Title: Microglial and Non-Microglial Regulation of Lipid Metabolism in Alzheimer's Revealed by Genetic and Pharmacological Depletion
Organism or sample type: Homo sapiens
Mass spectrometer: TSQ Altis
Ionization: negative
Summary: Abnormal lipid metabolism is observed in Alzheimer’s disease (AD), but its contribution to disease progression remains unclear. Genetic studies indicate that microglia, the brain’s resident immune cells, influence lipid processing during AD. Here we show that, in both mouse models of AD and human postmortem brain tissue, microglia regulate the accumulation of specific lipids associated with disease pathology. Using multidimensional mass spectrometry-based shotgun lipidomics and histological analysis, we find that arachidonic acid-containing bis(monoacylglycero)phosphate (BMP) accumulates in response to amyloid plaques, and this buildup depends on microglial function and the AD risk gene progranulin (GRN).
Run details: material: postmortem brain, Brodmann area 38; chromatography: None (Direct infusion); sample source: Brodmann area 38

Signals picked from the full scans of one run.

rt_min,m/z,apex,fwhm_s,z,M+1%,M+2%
0.03,733.6,2.3e4,6,-,-,-
0.04,799.6,3.8e4,3,-,-,-
0.05,732.5,2.3e4,2,-,-,-
0.07,670.3,3.8e4,4,-,-,-
0.07,654.7,3.5e4,4,-,-,-
0.07,656.5,1.4e4,7,-,-,-
0.08,775.6,1.5e5,10,-,-,-
0.08,782.7,6.5e4,5,1,63,-
0.08,891.5,5.0e4,8,-,-,-
0.08,785.9,4.1e4,6,-,-,-
0.08,831.7,3.7e4,3,-,-,-
0.08,690.1,3.1e4,3,-,-,-
0.08,649.8,3.0e4,8,-,-,-
0.08,829.6,2.8e4,4,-,-,-
0.09,793.6,9.1e4,9,-,-,-
0.09,717.5,6.2e4,6,-,-,-
0.09,615.1,5.5e4,10,-,-,-
0.09,629.4,5.1e4,4,-,-,-
0.09,605.9,4.8e4,6,-,-,-
0.09,621.9,4.8e4,7,-,-,-
0.09,975.3,4.4e4,4,-,-,-
0.09,673.8,4.1e4,5,-,-,-
0.09,697.3,4.1e4,4,-,-,-
0.09,663.8,3.9e4,4,-,-,-
0.09,702.4,3.8e4,5,-,-,-
0.09,913.6,3.5e4,6,-,-,-
0.09,734.1,3.2e4,6,-,-,-
0.09,991.6,2.2e4,3,-,-,-
0.09,965.9,1.8e4,6,-,-,-
0.11,648.3,5.6e4,5,-,-,-
0.11,602.6,4.9e4,7,-,-,-
0.11,661.9,4.6e4,5,-,-,-
0.11,611.7,4.5e4,5,-,-,-
0.11,713.1,4.5e4,9,-,-,-
0.11,760.1,4.5e4,10,-,-,-
0.11,922.1,4.2e4,6,-,-,-
0.11,614.5,3.9e4,11,-,-,-
0.11,612.6,3.9e4,5,-,-,-
0.11,758.2,3.8e4,5,-,-,-
0.11,627.5,3.7e4,14,-,-,-
0.11,911.4,3.6e4,6,-,-,-
0.11,695.7,2.6e4,6,-,-,-
0.11,978.7,2.6e4,6,1,71,-
0.11,946.0,2.5e4,6,-,-,-
0.11,990.7,2.1e4,6,-,-,-
0.11,963.8,1.4e4,4,-,-,-
0.12,634.2,6.1e4,6,-,-,-
0.12,739.4,6.0e4,13,-,-,-
0.12,712.3,4.6e4,11,-,-,-
0.12,606.9,4.3e4,11,-,-,-
0.12,644.9,3.7e4,6,-,-,-
0.12,607.5,3.5e4,12,-,-,-
0.12,661.1,3.3e4,10,-,-,-
0.12,618.0,2.9e4,6,-,-,-
0.12,676.9,2.9e4,6,-,-,-
0.12,995.9,1.8e4,7,-,-,-
0.13,662.7,4.4e4,6,-,-,-
0.13,861.2,3.9e4,7,-,-,-
0.13,773.1,3.9e4,6,-,-,-
0.13,936.6,3.6e4,14,-,-,-
0.13,911.8,3.3e4,11,-,-,-
0.13,900.8,2.8e4,10,-,-,-
0.13,993.0,2.8e4,5,-,-,-
0.13,899.7,2.6e4,7,-,-,-
0.15,760.9,5.6e4,14,-,-,-
0.15,827.7,4.3e4,8,-,-,-
0.15,897.5,3.6e4,4,-,-,-
0.15,621.1,3.6e4,6,-,-,-
0.15,997.5,1.9e4,18,-,-,-
0.16,679.4,1.0e5,11,-,-,-
0.16,823.7,5.2e4,8,-,-,-
0.16,635.0,4.1e4,12,-,-,-
0.16,700.0,3.7e4,3,-,-,-
0.16,646.3,3.7e4,13,-,-,-
0.16,668.1,3.5e4,8,-,-,-
0.16,919.1,3.1e4,14,-,-,-
0.16,783.1,2.8e4,6,-,-,-
0.16,641.4,2.7e4,10,-,-,-
0.16,965.0,2.5e4,4,-,-,-
0.16,856.0,2.3e4,9,-,-,-
0.16,938.6,2.1e4,6,-,-,-
0.17,788.6,3.5e5,3,-,-,-
0.17,726.6,1.9e5,4,-,-,-
0.17,724.7,5.6e4,9,-,-,-
0.17,626.8,4.7e4,4,-,-,-
0.17,683.7,4.6e4,9,-,-,-
0.17,870.8,4.2e4,9,-,-,-
0.17,736.1,3.9e4,6,-,-,-
0.17,639.2,3.8e4,6,-,-,-
0.17,645.4,3.4e4,6,-,-,-
0.17,623.2,3.4e4,7,-,-,-
0.17,894.3,3.4e4,4,-,-,-
0.17,881.6,3.2e4,4,-,-,-
0.17,953.4,2.5e4,10,-,-,-
0.17,954.0,2.3e4,8,-,-,-
0.17,925.8,2.1e4,8,-,-,-
0.17,989.5,1.9e4,2,-,-,-
0.17,985.2,1.8e4,10,-,-,-
0.17,893.5,1.7e4,10,-,-,-
0.17,963.7,1.6e4,4,-,-,-
0.19,675.6,5.7e4,9,-,-,-
0.19,854.1,4.0e4,4,-,-,-
0.19,655.5,3.7e4,9,-,-,-
0.19,719.6,3.6e4,18,-,-,-
0.19,735.6,3.5e4,14,-,-,-
0.19,604.3,3.2e4,2,-,-,-
0.19,662.1,3.1e4,18,-,-,-
0.19,628.2,3.0e4,7,-,-,-
0.20,674.5,6.4e4,6,-,-,-
0.20,772.2,5.1e4,9,-,-,-
0.20,737.3,4.8e4,14,-,-,-
0.20,899.3,3.4e4,10,-,-,-
0.20,963.0,2.7e4,3,-,-,-
0.20,906.0,2.5e4,5,-,-,-
0.20,992.0,2.3e4,4,-,-,-
0.20,972.1,2.3e4,3,1,78,-
0.21,752.6,8.0e4,22,-,-,-
0.21,761.5,5.6e4,5,-,-,-
0.21,736.7,4.7e4,5,-,-,-
0.21,735.1,4.3e4,9,-,-,-
0.21,758.4,4.3e4,8,1,74,-
0.21,917.0,3.8e4,7,-,-,-
0.21,632.8,3.4e4,4,-,-,-
0.21,740.7,3.4e4,10,-,-,-
0.21,603.8,3.1e4,3,-,-,-
0.21,629.4,3.0e4,6,-,-,-
0.21,625.5,2.9e4,16,-,-,-
0.21,978.5,2.7e4,8,-,-,-
0.21,969.0,2.4e4,5,-,-,-
0.21,980.4,1.8e4,10,-,-,-
0.23,840.6,1.3e5,5,1,49,-
0.23,699.3,4.9e4,11,-,-,-
0.23,943.6,4.7e4,5,-,-,-
0.23,698.5,4.6e4,15,-,-,-
0.23,866.9,3.9e4,6,-,-,-
0.23,610.1,3.6e4,3,-,-,-
0.23,690.5,3.5e4,10,-,-,-
0.23,781.4,3.5e4,2,-,-,-
0.23,787.9,3.4e4,3,-,-,-
0.23,932.5,3.3e4,8,-,-,-
0.23,831.7,3.2e4,6,-,-,-
0.23,617.9,3.0e4,12,-,-,-
0.23,947.3,3.0e4,5,-,-,-
0.23,651.4,3.0e4,6,-,-,-
0.23,935.4,2.9e4,13,-,-,-
0.23,632.1,2.8e4,4,-,-,-
0.23,992.5,2.4e4,8,-,-,-
0.24,799.7,3.3e4,4,-,-,-
0.24,663.2,3.1e4,6,-,-,-
0.24,919.6,3.1e4,25,-,-,-
0.24,984.6,2.8e4,6,-,-,-
0.24,633.7,2.6e4,28,-,-,-
0.24,718.8,2.5e4,14,-,-,-
0.24,974.7,2.4e4,6,-,-,-
0.24,669.0,2.1e4,10,-,-,-
0.25,790.6,3.4e5,3,-,-,-
0.25,748.6,1.9e5,9,1,51,-
0.25,751.5,9.7e4,9,-,-,-
0.25,728.6,8.3e4,14,1,64,-
0.25,754.5,6.9e4,17,1,54,-
0.25,740.3,5.1e4,8,-,-,-
0.25,738.9,4.8e4,14,-,-,-
0.25,724.0,4.3e4,8,-,-,-
0.25,641.9,4.2e4,26,-,-,-
0.25,721.4,4.2e4,11,-,-,-
0.25,697.4,3.9e4,11,-,-,-
0.25,880.2,3.8e4,7,-,-,-
0.25,705.7,3.4e4,9,-,-,-
0.25,631.5,3.4e4,6,-,-,-
0.25,809.8,3.2e4,9,-,-,-
0.25,624.9,3.0e4,10,-,-,-
0.25,900.2,2.9e4,4,-,-,-
0.25,677.6,2.9e4,12,-,-,-
0.25,692.6,2.4e4,4,-,-,-
0.25,989.8,2.0e4,5,-,-,-
0.27,726.6,2.0e5,3,-,-,-
0.27,736.3,5.8e4,6,-,-,-
0.27,601.1,4.7e4,6,-,-,-
0.27,629.9,3.8e4,8,-,-,-
0.27,677.1,3.1e4,8,-,-,-
0.27,941.6,2.7e4,3,-,-,-
0.27,644.2,2.5e4,13,-,-,-
0.27,938.2,2.4e4,5,1,78,-
0.27,950.9,2.4e4,6,-,-,-
0.27,987.5,2.1e4,10,-,-,-
0.27,785.7,2.1e4,4,-,-,-
0.27,962.0,2.0e4,9,-,-,-
0.28,700.6,8.4e4,10,-,-,-
0.28,617.1,4.0e4,8,-,-,-
0.28,665.1,3.6e4,9,-,-,-
0.28,647.1,3.3e4,15,-,-,-
0.28,854.0,3.3e4,10,-,-,-
0.28,714.9,2.8e4,5,-,-,-
0.28,998.7,2.8e4,4,-,-,-
0.28,873.7,2.8e4,10,-,-,-
0.28,975.6,2.6e4,4,-,-,-
0.28,637.8,2.6e4,6,-,-,-
0.28,913.2,2.4e4,9,-,-,-
0.28,960.7,1.6e4,13,-,-,-
0.29,708.4,1.5e5,5,-,-,-
